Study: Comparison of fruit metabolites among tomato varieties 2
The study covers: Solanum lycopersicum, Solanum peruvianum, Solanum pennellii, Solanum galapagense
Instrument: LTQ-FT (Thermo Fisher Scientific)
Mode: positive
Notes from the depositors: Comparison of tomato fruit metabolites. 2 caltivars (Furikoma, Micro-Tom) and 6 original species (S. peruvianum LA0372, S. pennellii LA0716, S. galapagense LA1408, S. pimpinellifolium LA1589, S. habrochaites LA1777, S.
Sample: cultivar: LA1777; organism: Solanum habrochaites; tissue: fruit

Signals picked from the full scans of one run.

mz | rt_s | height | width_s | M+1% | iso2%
1049.538 | 1230 | 1.3e4 | 9 | - | -
600.328 | 1232 | 3.7e4 | 13 | - | -
198.185 | 1232 | 1.8e4 | 53 | - | -
142.098 | 1234 | 6.2e4 | 9 | - | -
525.770 | 1234 | 5.4e4 | 6 | 52 | -
594.390 | 1234 | 3.7e4 | 7 | - | -
768.331 | 1234 | 1.6e4 | 13 | - | -
377.037 | 1234 | 8.0e3 | 53 | - | -
467.119 | 1236 | 1.2e4 | 21 | - | -
382.030 | 1236 | 1.2e4 | 53 | - | -
811.399 | 1236 | 1.0e4 | 32 | - | -
611.288 | 1238 | 2.1e4 | 78 | - | -
541.282 | 1238 | 1.6e4 | 32 | - | -
324.207 | 1238 | 1.0e4 | 42 | - | -
199.029 | 1238 | 9.4e3 | 21 | - | -
236.114 | 1238 | 9.2e3 | 33 | - | -
563.796 | 1240 | 3.7e4 | 9 | - | -
457.156 | 1241 | 6.3e4 | 15 | - | -
142.098 | 1241 | 6.2e4 | 7 | - | -
555.783 | 1241 | 3.7e4 | 7 | - | -
587.234 | 1241 | 2.4e4 | 9 | - | -
619.209 | 1241 | 1.7e4 | 13 | - | -
609.301 | 1241 | 1.3e4 | 31 | - | -
818.916 | 1241 | 1.2e4 | 19 | - | -
325.112 | 1243 | 3.7e4 | 11 | - | -
249.206 | 1243 | 3.3e4 | 61 | - | -
593.281 | 1243 | 2.2e4 | 12 | - | -
1119.730 | 1243 | 2.1e4 | 24 | - | -
224.186 | 1243 | 1.5e4 | 49 | - | -
1123.680 | 1245 | 1.2e4 | 33 | 71 | -
661.272 | 1249 | 5.6e4 | 8 | - | -
251.164 | 1249 | 5.5e4 | 8 | - | -
381.036 | 1249 | 1.9e4 | 51 | - | -
376.023 | 1249 | 4.6e3 | 17 | - | -
195.088 | 1251 | 1.1e4 | 19 | - | -
612.209 | 1251 | 1.0e4 | 68 | - | -
610.213 | 1251 | 1.0e4 | 19 | - | -
448.255 | 1253 | 5.3e4 | 8 | - | -
269.175 | 1253 | 4.2e4 | 8 | - | -
413.218 | 1253 | 3.8e4 | 14 | - | -
